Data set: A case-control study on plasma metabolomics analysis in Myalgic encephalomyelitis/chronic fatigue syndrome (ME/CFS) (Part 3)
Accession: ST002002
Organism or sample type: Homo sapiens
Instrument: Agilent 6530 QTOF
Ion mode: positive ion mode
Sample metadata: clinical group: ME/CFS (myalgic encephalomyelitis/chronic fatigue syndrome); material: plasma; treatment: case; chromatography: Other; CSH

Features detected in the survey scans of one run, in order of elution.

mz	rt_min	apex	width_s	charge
283.263	8.66	2.9e3	15	-
788.674	8.66	2.8e3	7	1
269.248	8.66	2.6e3	5	-
450.356	8.66	2.6e3	11	-
352.106	8.67	3.2e3	6	-
250.987	8.68	3.6e3	24	-
381.285	8.68	3.0e3	20	-
254.822	8.68	2.9e3	13	-
390.284	8.69	2.6e3	15	-
275.277	8.71	4.2e3	29	-
566.947	8.71	3.2e3	21	-
352.112	8.71	3.0e3	3	-
369.346	8.71	2.5e3	8	-
252.229	8.72	2.7e3	5	-
932.799	8.73	2.3e3	6	1
748.041	8.74	3.0e3	21	-
300.148	8.75	5.8e3	27	-
467.244	8.75	2.6e3	6	-
252.226	8.76	3.8e3	38	-
303.310	8.77	3.3e3	4	-
920.312	8.77	2.6e3	5	1
1519.414	8.77	3.4e3	4	1
520.883	8.77	2.9e3	12	-
275.273	8.77	2.8e3	3	-
352.248	8.78	3.4e3	20	-
778.643	8.79	2.5e3	4	-
592.956	8.80	2.3e3	3	-
276.200	8.81	2.3e3	4	-
426.200	8.82	7.2e3	118	-
550.633	8.82	3.4e3	6	-
256.821	8.82	2.6e3	6	-
464.372	8.83	3.5e3	4	-
136.067	8.84	3.7e3	8	-
242.122	8.84	3.4e3	14	-
814.691	8.84	3.2e3	18	-
200.077	8.85	2.8e3	21	-
198.180	8.86	2.5e3	11	-
1054.293	8.87	4.9e3	5	-
1057.296	8.87	4.5e3	5	-
238.212	8.87	3.6e3	8	-
283.261	8.87	3.5e3	12	-
205.187	8.87	3.4e3	17	-
636.665	8.87	3.2e3	5	1
150.028	8.87	2.4e3	5	-
1055.297	8.87	5.2e3	5	-
413.266	8.87	4.5e3	45	-
435.323	8.87	3.3e3	4	-
411.181	8.87	2.6e3	23	-
269.252	8.87	2.4e3	4	-
239.150	8.89	2.7e3	3	-
694.141	8.90	1.0e4	544	-
1056.297	8.90	4.8e3	6	-
752.562	8.90	2.4e3	18	-
533.902	8.90	2.4e3	2	-
228.105	8.91	5.9e3	27	-
678.674	8.91	2.9e3	6	1
352.110	8.91	2.8e3	6	-
916.741	8.92	3.6e3	8	1
548.924	8.92	3.5e3	21	-
712.644	8.94	6.1e3	6	1
464.379	8.94	3.2e3	5	-
214.094	8.94	2.5e3	3	-
153.137	8.95	4.8e3	35	-
606.974	8.95	3.2e3	24	-
782.715	8.95	2.4e3	6	-
738.654	8.96	9.8e3	6	1
381.281	8.96	2.9e3	3	-
238.209	8.97	3.3e3	9	-
808.734	8.97	3.9e3	7	1
840.707	8.99	4.1e3	14	-
822.744	8.99	3.3e3	7	-
250.987	8.99	3.1e3	35	-
198.861	8.99	2.7e3	19	-
151.095	8.99	2.6e3	15	-
440.216	9.01	6.8e3	76	-
848.767	9.01	3.9e3	7	1
866.716	9.01	3.5e3	3	1
592.955	9.01	2.5e3	23	-
205.186	9.02	2.9e3	6	-
300.144	9.03	5.2e3	4	-
165.111	9.03	3.9e3	13	-
841.709	9.03	2.7e3	14	-
748.041	9.03	2.5e3	5	-
254.820	9.03	2.5e3	6	-
381.286	9.03	2.3e3	7	-
835.749	9.04	3.1e3	9	1
250.985	9.04	3.0e3	4	-
520.885	9.04	2.4e3	9	-
467.242	9.04	2.4e3	9	-
738.632	9.05	3.8e3	5	-
778.633	9.05	3.0e3	6	-
550.625	9.05	2.9e3	21	-
188.053	9.06	4.3e3	8	-
242.120	9.06	3.3e3	7	-
254.826	9.06	2.4e3	3	-
834.749	9.07	5.2e3	8	-
205.189	9.08	3.1e3	6	-
411.182	9.09	2.8e3	9	-
860.764	9.10	4.7e3	14	1
874.784	9.10	4.0e3	10	1
450.356	9.10	2.7e3	11	-
551.928	9.11	3.5e3	26	-
368.270	9.11	2.9e3	7	-
548.926	9.11	2.7e3	21	-
269.248	9.11	3.0e3	11	-
942.754	9.12	4.4e3	8	1
178.119	9.12	3.0e3	10	-
778.645	9.12	2.4e3	6	-
464.371	9.13	3.5e3	6	-
200.073	9.13	2.4e3	6	-
714.603	9.14	8.3e3	11	-
866.724	9.15	5.1e3	14	1
886.784	9.16	5.5e3	9	1
533.906	9.16	2.9e3	61	-
785.678	9.16	2.6e3	7	-
254.822	9.16	2.3e3	6	-
892.741	9.17	7.5e3	18	1
715.606	9.17	4.1e3	11	1
369.351	9.18	6.1e3	11	-
900.802	9.18	4.3e3	11	1
757.658	9.18	2.6e3	8	-
550.627	9.19	3.2e3	12	-
924.015	9.19	3.1e3	66	-
784.674	9.20	3.8e3	6	-
370.352	9.20	3.3e3	10	-
199.173	9.20	3.1e3	18	-
230.139	9.21	3.5e3	18	-
352.107	9.21	3.1e3	14	-
138.126	9.21	4.9e3	71	-
238.208	9.21	3.3e3	6	-
765.675	9.21	2.8e3	6	-
236.166	9.22	5.5e3	4	-
798.696	9.22	3.9e3	11	-
269.253	9.22	2.8e3	5	-
217.106	9.22	2.4e3	4	-
205.187	9.23	3.1e3	28	-
520.884	9.23	2.8e3	26	-
300.287	9.24	5.2e3	47	-
559.949	9.24	4.1e3	17	-
741.615	9.25	2.9e3	12	-
799.697	9.25	2.8e3	5	-
256.819	9.25	2.8e3	20	-
255.235	9.26	7.6e3	117	-
252.226	9.26	3.4e3	19	-
900.791	9.26	3.4e3	4	-
752.562	9.26	2.8e3	17	-
752.676	9.26	2.8e3	7	-
847.676	9.26	2.4e3	10	-
1129.314	9.26	4.9e3	6	1
912.797	9.26	4.7e3	7	-
784.682	9.26	3.5e3	12	-
195.218	9.26	2.6e3	6	-
436.325	9.26	2.4e3	8	-
778.662	9.27	3.6e3	11	-
867.722	9.27	2.4e3	5	-
926.814	9.28	4.6e3	16	-
860.747	9.28	2.4e3	7	-
779.674	9.28	2.3e3	4	-
887.775	9.29	2.5e3	2	-
862.751	9.29	2.4e3	16	-
242.225	9.30	5.9e3	128	-
1128.311	9.30	4.1e3	6	-
968.765	9.30	2.4e3	6	-
254.240	9.31	3.2e3	26	-
150.026	9.31	2.8e3	5	-
165.115	9.31	2.6e3	7	-
272.259	9.31	2.5e3	2	-
381.286	9.31	2.5e3	3	-
323.197	9.31	2.4e3	16	-
199.174	9.31	3.1e3	10	-
927.817	9.31	2.8e3	21	-
238.211	9.32	3.2e3	5	-
548.927	9.32	3.2e3	6	-
254.823	9.32	2.5e3	14	-
195.223	9.32	2.4e3	7	-
411.182	9.32	2.3e3	12	-
200.075	9.34	3.6e3	9	-
766.586	9.34	2.4e3	6	-
535.911	9.35	4.2e3	82	1
550.628	9.35	3.3e3	73	1
140.903	9.35	2.8e3	34	-
919.757	9.36	8.6e3	13	-
256.819	9.36	3.5e3	30	-
238.208	9.36	3.5e3	6	-
302.144	9.36	3.5e3	30	-
166.100	9.36	2.6e3	5	-
886.755	9.37	4.3e3	6	1
913.800	9.37	3.7e3	11	-
663.453	9.38	3.6e3	16	-
988.835	9.38	2.4e3	8	-
912.787	9.40	6.0e3	10	-
228.106	9.40	4.1e3	9	-
200.071	9.40	2.4e3	4	-
368.269	9.40	2.4e3	4	-
964.822	9.41	9.1e3	11	1
907.731	9.41	7.0e3	6	-
252.227	9.41	3.6e3	8	-
936.787	9.41	3.0e3	8	-
236.167	9.41	5.4e3	81	-
863.691	9.41	5.3e3	5	-
864.701	9.41	5.0e3	5	1
206.090	9.41	3.8e3	39	-
923.754	9.41	3.1e3	5	-
900.798	9.41	2.7e3	7	-
885.677	9.42	2.4e3	3	-
950.798	9.43	1.0e4	6	1
952.825	9.43	5.7e3	13	-
914.806	9.43	2.9e3	5	-
908.738	9.44	4.8e3	5	-
913.791	9.44	4.3e3	10	-
559.954	9.45	3.0e3	3	-
219.206	9.45	2.7e3	14	-
303.307	9.46	4.3e3	28	-
811.753	9.46	4.1e3	7	-
258.098	9.46	2.8e3	4	-
352.247	9.46	3.6e3	10	-
910.759	9.46	2.3e3	4	-
300.144	9.47	4.5e3	8	-
194.117	9.47	4.3e3	24	-
808.735	9.47	3.4e3	6	1
810.750	9.48	7.2e3	7	-
824.768	9.48	4.6e3	4	1
771.644	9.48	3.3e3	6	-
873.695	9.48	3.0e3	12	-
1014.845	9.48	2.7e3	10	1
187.060	9.49	7.2e3	15	-
953.834	9.49	4.2e3	17	1
230.140	9.49	3.9e3	11	-
239.148	9.49	3.1e3	5	-
269.254	9.49	2.8e3	3	-
196.864	9.49	2.6e3	10	-
242.121	9.50	3.8e3	39	-
830.720	9.50	2.8e3	17	-
851.787	9.50	8.3e3	6	1
822.749	9.50	4.7e3	5	-
206.089	9.50	4.2e3	8	-
238.212	9.50	3.3e3	6	-
228.108	9.50	3.1e3	5	-
265.145	9.50	2.8e3	3	-
272.264	9.50	2.7e3	7	-
151.095	9.50	2.4e3	6	-
197.176	9.51	8.5e3	113	-
938.814	9.51	8.0e3	19	1
199.172	9.51	3.1e3	10	-
926.804	9.51	2.8e3	6	-
198.861	9.51	2.7e3	27	-
200.075	9.52	2.9e3	7	-
393.288	9.52	2.3e3	5	-
797.664	9.53	6.8e3	7	1
566.945	9.53	3.8e3	45	-
606.971	9.53	3.1e3	9	1
848.766	9.54	5.6e3	9	-
283.262	9.54	3.2e3	14	-
252.227	9.54	2.8e3	6	-
544.922	9.55	2.5e3	7	-
368.273	9.55	2.3e3	6	-
834.752	9.55	4.7e3	8	1
795.720	9.55	3.9e3	2	-
275.275	9.55	3.7e3	9	-
856.734	9.55	3.2e3	9	-
706.644	9.55	2.4e3	5	-
136.070	9.56	2.5e3	7	-
874.783	9.57	6.6e3	6	-
370.351	9.57	3.4e3	4	-
275.279	9.57	3.0e3	5	-
369.353	9.58	7.8e3	5	-
856.741	9.58	4.4e3	10	1
966.840	9.58	3.3e3	10	-
980.844	9.58	2.5e3	11	-
450.357	9.58	2.3e3	2	-
747.686	9.59	3.6e3	4	-
352.102	9.59	2.8e3	3	-
704.636	9.59	2.6e3	5	-
662.585	9.60	1.1e4	6	1
823.677	9.60	1.0e4	6	1
860.766	9.60	7.3e3	6	1
875.781	9.60	4.8e3	5	-
746.681	9.60	4.7e3	4	-
254.822	9.60	3.3e3	13	-
238.208	9.60	3.7e3	3	-
732.661	9.60	3.3e3	7	-
548.929	9.60	2.8e3	7	-
381.287	9.60	2.7e3	4	-
733.667	9.60	2.5e3	5	-
964.831	9.61	9.2e3	18	-
936.803	9.61	2.4e3	14	-
300.146	9.62	4.9e3	14	-
689.599	9.62	2.4e3	7	-
899.716	9.63	4.3e3	9	-
275.274	9.64	3.0e3	8	-
1202.331	9.65	3.8e3	6	-
924.005	9.65	2.8e3	4	-
900.793	9.65	8.1e3	12	1
978.846	9.65	6.6e3	19	1
1203.332	9.65	5.2e3	5	1
971.790	9.65	4.2e3	5	-
925.730	9.65	3.6e3	5	-
200.074	9.65	2.7e3	24	-
886.782	9.66	6.3e3	10	1
970.787	9.67	4.1e3	5	-
559.948	9.67	3.7e3	14	-
927.809	9.69	3.8e3	6	-
551.929	9.69	3.6e3	29	-
752.568	9.69	3.2e3	21	-
823.697	9.70	2.8e3	6	-
165.112	9.70	2.5e3	25	-
153.137	9.72	5.6e3	24	-
281.166	9.72	2.4e3	13	-
547.926	9.73	6.2e3	97	-
760.686	9.73	5.0e3	6	-
882.752	9.73	3.2e3	18	-
710.529	9.73	2.4e3	4	-
730.648	9.74	1.1e4	7	1
716.617	9.74	8.1e3	4	1
807.725	9.74	5.8e3	9	-
808.747	9.74	5.7e3	5	1
850.740	9.74	5.4e3	5	-
300.149	9.74	5.0e3	9	-
206.090	9.74	4.0e3	15	-
877.766	9.74	4.0e3	4	-
242.226	9.74	3.7e3	3	-
917.811	9.74	3.4e3	2	-
744.664	9.75	1.0e4	7	1
926.808	9.75	8.8e3	17	1
938.813	9.75	5.8e3	19	-
780.704	9.75	5.7e3	6	1
671.576	9.75	3.2e3	6	-
136.066	9.75	2.8e3	7	-
196.864	9.75	2.5e3	26	-
912.797	9.75	7.6e3	15	1
300.286	9.75	5.4e3	5	-
709.533	9.75	4.5e3	5	1
302.143	9.75	4.1e3	6	-
691.614	9.75	3.9e3	5	-
822.765	9.75	3.5e3	5	-
283.262	9.75	3.1e3	17	-
217.105	9.75	2.8e3	5	-
952.825	9.76	7.5e3	18	1
877.781	9.76	5.8e3	5	1
984.859	9.77	2.9e3	5	-
368.423	9.77	2.6e3	28	-
778.600	9.77	2.4e3	6	-
303.308	9.78	5.3e3	14	-
958.842	9.78	3.1e3	9	-
272.263	9.78	2.7e3	3	-
876.743	9.79	8.9e3	11	-
806.724	9.80	8.8e3	8	-
592.952	9.80	2.8e3	37	-
962.814	9.80	2.3e3	12	1
891.684	9.80	2.3e3	8	-
925.759	9.80	5.4e3	8	-
957.851	9.80	3.3e3	11	-
178.120	9.80	2.7e3	9	-
990.847	9.81	9.8e3	17	1
1004.862	9.81	7.8e3	16	1
939.809	9.81	3.2e3	3	-
834.749	9.81	2.9e3	5	-
242.225	9.82	5.4e3	6	-
159.028	9.82	2.9e3	12	-
902.792	9.83	1.0e4	10	-
205.185	9.83	2.3e3	4	-
199.173	9.84	3.1e3	29	-
682.651	9.84	2.9e3	3	1
764.576	9.85	7.7e3	80	-
1016.861	9.85	6.8e3	9	1
464.378	9.85	3.5e3	6	-
612.570	9.85	2.6e3	6	-
450.355	9.85	2.4e3	8	-
214.090	9.85	2.4e3	9	-
187.060	9.85	8.0e3	27	-
230.139	9.85	3.9e3	21	-
972.806	9.85	3.8e3	7	-
951.750	9.85	3.5e3	5	-
256.821	9.85	2.6e3	13	-
390.288	9.85	2.3e3	4	-
1030.879	9.86	4.8e3	6	1
973.800	9.86	4.4e3	5	1
435.320	9.86	3.9e3	19	-
228.106	9.87	4.4e3	21	-
254.240	9.87	3.0e3	16	-
195.221	9.87	2.3e3	5	-
887.774	9.87	2.3e3	6	-
757.668	9.88	3.7e3	7	-
136.066	9.88	2.7e3	4	-
548.926	9.89	2.8e3	29	-
874.779	9.89	2.6e3	5	-
741.629	9.90	8.2e3	6	-
756.666	9.90	7.2e3	5	-
252.225	9.90	3.5e3	24	-
888.797	9.90	3.1e3	3	-
300.145	9.91	5.8e3	26	-
721.590	9.91	2.4e3	3	-
196.865	9.91	2.3e3	17	-
719.574	9.92	1.1e4	7	1
742.635	9.92	7.2e3	5	1
300.288	9.92	4.6e3	33	-
194.119	9.92	4.2e3	10	-
195.121	9.92	4.1e3	4	-
638.587	9.92	2.9e3	6	1
770.686	9.93	8.4e3	4	1
